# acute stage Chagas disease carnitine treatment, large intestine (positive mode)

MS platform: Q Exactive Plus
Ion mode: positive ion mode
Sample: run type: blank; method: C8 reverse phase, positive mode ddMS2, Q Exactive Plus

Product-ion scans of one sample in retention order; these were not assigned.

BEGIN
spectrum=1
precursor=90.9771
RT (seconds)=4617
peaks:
76.883: 15%;
73.085: 100%;
65.039: 23%
END

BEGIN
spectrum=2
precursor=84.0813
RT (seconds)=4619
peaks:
84.081: 100%;
82.066: 1%;
69.058: 1%;
67.055: 2%;
57.053: 2%;
56.050: 25%;
55.055: 2%
END

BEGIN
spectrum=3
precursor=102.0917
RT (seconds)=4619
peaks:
102.091: 5%;
88.023: 6%;
79.018: 40%;
74.097: 1%;
70.013: 38%;
61.008: 7%;
60.081: 2%;
57.071: 1%;
56.965: 100%
END

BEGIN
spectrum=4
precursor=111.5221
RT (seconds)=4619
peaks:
98.008: 13%;
97.010: 15%;
95.024: 10%;
94.040: 2%;
89.002: 51%;
88.005: 100%;
83.061: 2%;
79.997: 6%;
79.018: 5%;
78.999: 12%;
77.013: 3%;
70.066: 2%;
69.045: 3%;
68.008: 3%;
60.045: 8%;
57.935: 2%;
56.965: 16%
END

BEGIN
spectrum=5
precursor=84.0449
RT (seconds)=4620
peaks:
84.045: 100%;
82.066: 2%;
69.058: 2%;
67.055: 6%;
57.054: 4%;
56.050: 70%;
55.055: 5%
END

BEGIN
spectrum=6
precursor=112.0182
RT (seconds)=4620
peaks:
112.018: 7%;
101.011: 3%;
98.007: 22%;
95.061: 2%;
95.024: 24%;
94.040: 3%;
89.002: 100%;
88.005: 7%;
85.076: 1%;
84.081: 2%;
79.997: 13%;
77.013: 3%;
70.962: 2%;
70.066: 5%;
69.045: 9%;
68.008: 3%;
56.965: 4%
END

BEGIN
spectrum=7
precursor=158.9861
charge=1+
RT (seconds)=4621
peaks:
158.986: 10%;
139.018: 14%;
136.008: 22%;
135.970: 9%;
134.012: 20%;
117.998: 17%;
117.960: 100%;
116.002: 54%;
115.047: 16%;
106.042: 10%;
97.992: 77%;
94.944: 14%;
90.977: 44%;
76.933: 57%;
76.928: 16%;
72.081: 6%;
58.961: 59%;
56.965: 16%
END

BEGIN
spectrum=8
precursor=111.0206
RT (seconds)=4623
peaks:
111.020: 4%;
97.010: 21%;
88.005: 100%;
83.061: 2%;
79.018: 6%;
78.999: 12%;
70.066: 2%;
70.013: 1%;
68.008: 3%;
60.045: 6%;
56.965: 8%
END

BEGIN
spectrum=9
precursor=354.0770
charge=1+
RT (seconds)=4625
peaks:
354.076: 100%;
336.065: 32%;
294.841: 2%;
244.078: 40%;
231.143: 2%;
226.068: 9%;
216.024: 14%;
172.034: 4%;
146.019: 12%;
144.040: 4%;
132.987: 90%;
104.992: 23%;
104.008: 10%;
99.045: 2%;
72.081: 4%;
64.978: 4%;
62.982: 14%;
56.965: 3%
END

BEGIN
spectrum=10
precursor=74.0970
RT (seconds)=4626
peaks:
74.097: 100%;
70.066: 1%;
57.071: 1%;
57.045: 4%;
57.034: 17%;
56.050: 44%
END

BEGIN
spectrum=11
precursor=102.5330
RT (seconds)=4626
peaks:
96.104: 2%;
79.018: 45%;
74.060: 2%;
70.013: 42%;
69.902: 17%;
61.008: 5%;
60.081: 2%;
59.061: 13%;
59.007: 2%;
56.965: 100%
END

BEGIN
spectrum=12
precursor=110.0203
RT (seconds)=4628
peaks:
110.020: 4%;
96.010: 4%;
93.045: 2%;
90.948: 2%;
87.004: 100%;
83.061: 2%;
77.999: 51%;
72.938: 4%;
69.045: 15%;
68.994: 3%;
68.050: 3%
END

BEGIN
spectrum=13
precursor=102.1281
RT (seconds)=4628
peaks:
102.128: 13%;
88.024: 7%;
84.081: 2%;
79.018: 45%;
70.013: 38%;
61.008: 11%;
60.081: 1%;
57.070: 1%;
56.965: 100%
END

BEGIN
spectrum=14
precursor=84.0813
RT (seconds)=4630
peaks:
84.081: 100%;
82.066: 1%;
67.055: 2%;
57.054: 1%;
56.050: 23%;
55.055: 2%
END

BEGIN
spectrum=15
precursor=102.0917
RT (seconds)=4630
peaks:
102.091: 3%;
91.028: 1%;
88.024: 10%;
79.018: 51%;
74.097: 1%;
74.060: 1%;
72.081: 1%;
70.013: 44%;
61.008: 9%;
60.081: 1%;
58.066: 2%;
57.045: 1%;
56.965: 100%
END

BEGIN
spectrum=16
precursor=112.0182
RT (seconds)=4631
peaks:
112.018: 6%;
101.011: 3%;
98.007: 23%;
95.061: 2%;
95.024: 25%;
94.040: 4%;
89.002: 100%;
88.005: 7%;
84.081: 2%;
79.997: 14%;
79.018: 1%;
70.066: 5%;
69.045: 10%;
68.008: 3%;
56.965: 3%
END

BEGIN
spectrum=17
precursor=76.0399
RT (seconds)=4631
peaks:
76.040: 90%;
70.963: 1%;
70.959: 2%;
59.037: 85%;
58.066: 100%;
58.029: 15%;
56.050: 1%
END

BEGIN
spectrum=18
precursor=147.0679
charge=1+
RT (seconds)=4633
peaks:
147.065: 8%;
130.029: 2%;
123.964: 100%;
115.041: 2%;
105.954: 15%;
91.054: 4%;
84.081: 3%;
64.928: 40%;
56.965: 8%
END

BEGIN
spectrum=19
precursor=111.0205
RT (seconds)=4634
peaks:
111.020: 3%;
97.010: 18%;
88.005: 100%;
87.004: 1%;
83.061: 3%;
79.018: 9%;
78.999: 17%;
70.066: 1%;
60.045: 5%;
57.935: 1%;
56.965: 9%
END

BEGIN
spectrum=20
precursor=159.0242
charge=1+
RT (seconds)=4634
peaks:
159.024: 7%;
139.018: 11%;
136.008: 23%;
135.970: 12%;
134.012: 20%;
117.998: 15%;
117.960: 100%;
116.002: 56%;
115.047: 14%;
106.042: 5%;
97.992: 83%;
94.944: 14%;
90.977: 53%;
76.933: 53%;
76.928: 15%;
64.978: 5%;
58.961: 55%;
56.965: 16%
END

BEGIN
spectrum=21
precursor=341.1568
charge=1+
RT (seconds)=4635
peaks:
341.156: 100%;
299.108: 6%;
237.109: 15%;
233.734: 1%;
213.072: 11%;
200.770: 1%;
195.063: 1%;
71.052: 3%;
67.055: 1%;
64.978: 4%;
60.987: 1%;
56.966: 2%
END

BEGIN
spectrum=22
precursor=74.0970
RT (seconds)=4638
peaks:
74.097: 100%;
70.066: 1%;
57.071: 1%;
57.045: 4%;
57.034: 16%;
56.050: 43%
END

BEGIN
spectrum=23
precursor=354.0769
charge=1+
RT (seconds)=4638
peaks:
354.076: 100%;
336.066: 27%;
244.078: 32%;
226.069: 11%;
216.024: 16%;
206.041: 3%;
146.019: 10%;
132.987: 85%;
104.992: 22%;
104.008: 9%;
88.998: 3%;
64.978: 2%;
62.982: 19%
END

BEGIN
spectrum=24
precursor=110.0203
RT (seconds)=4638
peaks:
110.020: 4%;
96.010: 4%;
93.045: 2%;
90.948: 3%;
87.004: 100%;
82.065: 1%;
77.999: 58%;
72.937: 4%;
69.045: 10%;
68.994: 2%;
68.050: 1%
END

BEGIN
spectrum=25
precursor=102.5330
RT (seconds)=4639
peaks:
88.023: 2%;
79.018: 32%;
74.097: 2%;
70.013: 29%;
61.008: 4%;
59.061: 3%;
56.965: 100%;
52.943: 2%
END

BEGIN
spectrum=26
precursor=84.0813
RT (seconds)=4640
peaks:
84.081: 100%;
82.066: 1%;
67.055: 2%;
57.070: 1%;
57.053: 1%;
56.050: 23%;
55.055: 2%
END

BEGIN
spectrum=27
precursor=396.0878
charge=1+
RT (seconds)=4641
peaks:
396.087: 46%;
336.065: 100%;
290.060: 2%;
286.089: 4%;
256.014: 2%;
216.024: 44%;
198.050: 3%;
172.129: 2%;
172.034: 6%;
154.969: 2%;
146.019: 2%;
144.040: 12%;
132.987: 13%;
104.992: 35%;
104.008: 13%;
64.978: 3%;
62.982: 17%
END

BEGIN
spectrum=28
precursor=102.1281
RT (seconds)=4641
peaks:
102.128: 12%;
88.023: 8%;
84.081: 2%;
79.018: 41%;
74.097: 2%;
70.013: 41%;
61.008: 8%;
60.081: 2%;
58.066: 2%;
56.965: 100%
END

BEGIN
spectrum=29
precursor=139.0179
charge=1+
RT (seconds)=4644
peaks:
121.039: 5%;
97.991: 12%;
56.965: 100%
END

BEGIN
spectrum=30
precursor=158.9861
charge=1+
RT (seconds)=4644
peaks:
158.986: 12%;
139.017: 16%;
136.008: 21%;
135.970: 12%;
134.012: 21%;
118.967: 5%;
117.998: 19%;
117.960: 100%;
116.002: 64%;
115.047: 18%;
106.042: 8%;
97.992: 85%;
94.944: 16%;
90.977: 43%;
76.933: 56%;
76.928: 13%;
58.961: 66%;
56.965: 22%
END

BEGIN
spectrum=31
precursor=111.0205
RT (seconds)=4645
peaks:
111.020: 4%;
98.962: 1%;
97.010: 18%;
88.005: 100%;
87.005: 1%;
83.061: 3%;
79.018: 7%;
78.999: 11%;
74.976: 1%;
70.066: 2%;
60.045: 8%;
56.965: 12%
END

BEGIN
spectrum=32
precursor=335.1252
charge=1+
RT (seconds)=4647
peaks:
335.125: 100%;
332.891: 5%;
266.899: 19%;
216.922: 7%;
172.959: 4%;
106.904: 4%;
94.121: 5%;
64.978: 8%;
62.982: 5%;
56.965: 20%
END

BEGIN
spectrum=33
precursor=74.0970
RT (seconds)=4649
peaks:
74.097: 100%;
70.065: 1%;
69.902: 1%;
57.070: 1%;
57.045: 3%;
57.034: 18%;
56.050: 44%
END

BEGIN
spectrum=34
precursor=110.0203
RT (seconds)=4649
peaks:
110.020: 6%;
96.010: 6%;
93.045: 2%;
90.948: 3%;
87.004: 100%;
83.061: 2%;
82.066: 2%;
77.999: 49%;
72.938: 4%;
69.045: 11%;
68.994: 2%;
68.050: 2%
END

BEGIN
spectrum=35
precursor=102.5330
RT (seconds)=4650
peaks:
88.024: 4%;
79.018: 38%;
72.081: 2%;
70.013: 41%;
61.008: 9%;
59.061: 8%;
56.965: 100%
END

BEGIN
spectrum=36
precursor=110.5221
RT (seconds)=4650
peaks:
99.014: 2%;
98.962: 2%;
97.010: 21%;
96.009: 2%;
93.045: 2%;
90.948: 2%;
88.005: 100%;
87.004: 43%;
83.061: 4%;
79.018: 8%;
78.999: 11%;
77.999: 22%;
72.938: 2%;
70.066: 2%;
69.045: 8%;
68.050: 2%;
60.045: 7%;
56.965: 10%
END

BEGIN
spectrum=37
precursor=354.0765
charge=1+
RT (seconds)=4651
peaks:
354.077: 100%;
336.066: 24%;
244.101: 3%;
244.078: 40%;
226.068: 4%;
216.024: 15%;
206.039: 3%;
198.049: 2%;
172.034: 7%;
146.019: 12%;
132.987: 95%;
104.993: 25%;
104.009: 11%;
88.997: 2%;
72.081: 4%;
64.978: 7%;
62.982: 18%;
56.966: 3%
END

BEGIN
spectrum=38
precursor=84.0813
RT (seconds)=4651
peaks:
84.081: 100%;
82.066: 1%;
67.055: 2%;
57.053: 2%;
56.050: 23%;
55.055: 2%
END

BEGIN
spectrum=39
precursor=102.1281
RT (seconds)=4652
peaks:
102.128: 10%;
88.024: 6%;
79.018: 45%;
74.097: 1%;
72.081: 2%;
70.013: 43%;
61.008: 11%;
58.066: 1%;
56.965: 100%
END

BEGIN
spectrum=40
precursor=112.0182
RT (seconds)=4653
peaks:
112.018: 6%;
101.011: 4%;
100.014: 2%;
98.007: 21%;
95.061: 3%;
95.024: 26%;
94.040: 3%;
89.002: 100%;
88.005: 6%;
84.081: 4%;
79.997: 11%;
77.013: 2%;
70.066: 5%;
69.045: 10%;
68.008: 3%;
59.931: 2%;
57.045: 2%;
56.965: 4%
END

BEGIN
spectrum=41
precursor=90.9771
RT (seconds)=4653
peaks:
73.085: 100%;
65.039: 14%
END

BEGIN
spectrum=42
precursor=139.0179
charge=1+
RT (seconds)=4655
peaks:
121.039: 4%;
97.991: 22%;
56.965: 100%
END

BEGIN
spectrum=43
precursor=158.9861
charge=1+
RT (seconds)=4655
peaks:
158.986: 9%;
139.018: 15%;
136.008: 19%;
135.970: 13%;
134.012: 24%;
118.967: 5%;
117.997: 11%;
117.960: 100%;
116.002: 54%;
115.047: 19%;
106.042: 9%;
97.992: 83%;
94.944: 12%;
90.977: 48%;
76.933: 55%;
76.928: 17%;
58.961: 66%;
56.965: 19%
END

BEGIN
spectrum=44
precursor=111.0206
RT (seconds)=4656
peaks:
111.020: 1%;
102.957: 1%;
100.014: 3%;
98.962: 1%;
97.010: 23%;
88.005: 100%;
87.004: 1%;
84.946: 1%;
83.061: 4%;
79.018: 6%;
78.999: 20%;
70.066: 2%;
70.013: 2%;
68.008: 1%;
60.045: 8%;
56.965: 10%
END

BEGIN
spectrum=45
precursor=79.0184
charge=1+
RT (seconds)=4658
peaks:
79.022: 100%;
72.896: 6%;
72.702: 6%;
63.998: 60%;
61.011: 14%;
57.094: 5%
END

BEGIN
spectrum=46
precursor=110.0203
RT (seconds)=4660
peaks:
110.020: 4%;
96.010: 5%;
93.045: 2%;
92.050: 2%;
90.948: 4%;
87.004: 100%;
77.999: 54%;
72.937: 4%;
69.045: 11%;
68.994: 2%;
68.050: 2%
END

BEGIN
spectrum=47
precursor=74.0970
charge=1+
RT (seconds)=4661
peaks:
74.097: 100%;
70.066: 1%;
69.903: 1%;
57.070: 1%;
57.045: 3%;
57.034: 17%;
56.050: 42%
END

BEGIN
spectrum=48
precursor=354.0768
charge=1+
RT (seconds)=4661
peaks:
354.076: 100%;
336.067: 25%;
244.079: 41%;
230.139: 2%;
226.068: 10%;
216.024: 13%;
206.039: 2%;
172.034: 8%;
146.018: 14%;
144.040: 3%;
132.987: 84%;
124.038: 2%;
104.992: 20%;
104.008: 8%;
72.081: 4%;
64.978: 3%;
62.982: 13%;
56.965: 2%
END

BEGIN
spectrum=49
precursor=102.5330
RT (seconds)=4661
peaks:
88.024: 4%;
84.954: 2%;
79.018: 39%;
70.013: 25%;
61.008: 9%;
60.082: 2%;
59.061: 9%;
58.066: 2%;
56.965: 100%
END

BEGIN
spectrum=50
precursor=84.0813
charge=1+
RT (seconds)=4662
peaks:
84.081: 100%;
82.066: 1%;
70.080: 1%;
67.055: 2%;
57.054: 2%;
56.050: 24%;
55.055: 2%
END

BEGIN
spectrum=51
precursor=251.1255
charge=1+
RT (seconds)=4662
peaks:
251.124: 100%;
205.074: 10%;
187.027: 18%;
162.941: 6%;
156.033: 9%;
95.086: 5%;
81.070: 9%;
69.070: 6%;
64.978: 23%;
60.028: 5%;
59.050: 9%;
57.070: 12%;
56.965: 57%;
55.055: 6%
END

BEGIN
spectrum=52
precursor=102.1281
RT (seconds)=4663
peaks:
102.128: 9%;
88.024: 6%;
79.018: 48%;
74.097: 2%;
72.081: 1%;
70.013: 43%;
61.008: 10%;
56.965: 100%
END

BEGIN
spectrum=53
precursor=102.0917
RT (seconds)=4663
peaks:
102.091: 4%;
88.023: 10%;
84.081: 1%;
79.018: 45%;
74.097: 2%;
72.081: 1%;
70.013: 42%;
61.008: 10%;
60.081: 1%;
56.965: 100%
END

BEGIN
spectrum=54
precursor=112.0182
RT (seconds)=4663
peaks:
112.018: 5%;
101.011: 2%;
98.007: 21%;
97.010: 2%;
95.061: 2%;
95.024: 23%;
94.040: 4%;
89.002: 100%;
88.005: 6%;
84.081: 2%;
79.997: 12%;
77.013: 2%;
70.066: 4%;
69.045: 7%;
68.008: 3%;
56.965: 3%
END

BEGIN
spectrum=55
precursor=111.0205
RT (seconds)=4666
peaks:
111.020: 2%;
100.014: 1%;
98.961: 1%;
97.010: 19%;
88.005: 100%;
83.061: 1%;
79.018: 6%;
78.999: 16%;
77.013: 1%;
74.976: 1%;
71.054: 1%;
68.008: 1%;
60.045: 7%;
57.935: 1%;
56.965: 11%
END

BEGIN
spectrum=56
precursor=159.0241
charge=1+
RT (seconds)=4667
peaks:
159.024: 4%;
139.018: 11%;
136.008: 20%;
135.970: 14%;
134.012: 16%;
117.998: 14%;
117.960: 100%;
116.002: 56%;
115.047: 14%;
106.042: 6%;
97.992: 69%;
94.944: 15%;
90.977: 37%;
76.933: 50%;
76.928: 13%;
64.978: 4%;
58.961: 55%;
56.965: 17%
END

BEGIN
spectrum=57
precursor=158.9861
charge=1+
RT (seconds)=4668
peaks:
158.986: 12%;
139.018: 14%;
136.008: 20%;
135.970: 11%;
134.012: 14%;
117.998: 14%;
117.960: 100%;
116.002: 54%;
115.047: 16%;
106.041: 7%;
97.992: 71%;
94.944: 13%;
90.977: 47%;
76.933: 52%;
76.928: 12%;
72.081: 5%;
58.961: 56%;
56.965: 16%
END

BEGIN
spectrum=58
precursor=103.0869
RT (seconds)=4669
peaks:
103.087: 4%;
100.024: 3%;
91.028: 6%;
88.024: 5%;
86.061: 5%;
85.076: 2%;
82.014: 3%;
80.035: 4%;
80.016: 6%;
79.018: 24%;
71.011: 6%;
70.013: 15%;
68.012: 5%;
60.045: 2%;
59.061: 100%;
59.007: 4%;
58.961: 17%;
56.965: 83%
END

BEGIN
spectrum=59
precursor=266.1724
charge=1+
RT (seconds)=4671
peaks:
266.173: 100%;
243.089: 12%;
243.053: 17%;
225.042: 4%;
217.074: 4%;
134.033: 5%;
98.976: 4%;
84.960: 5%;
73.036: 3%;
56.965: 20%
END

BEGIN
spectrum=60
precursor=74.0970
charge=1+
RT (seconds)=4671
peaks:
74.097: 100%;
70.066: 1%;
57.071: 1%;
57.045: 4%;
57.034: 16%;
56.050: 41%
END
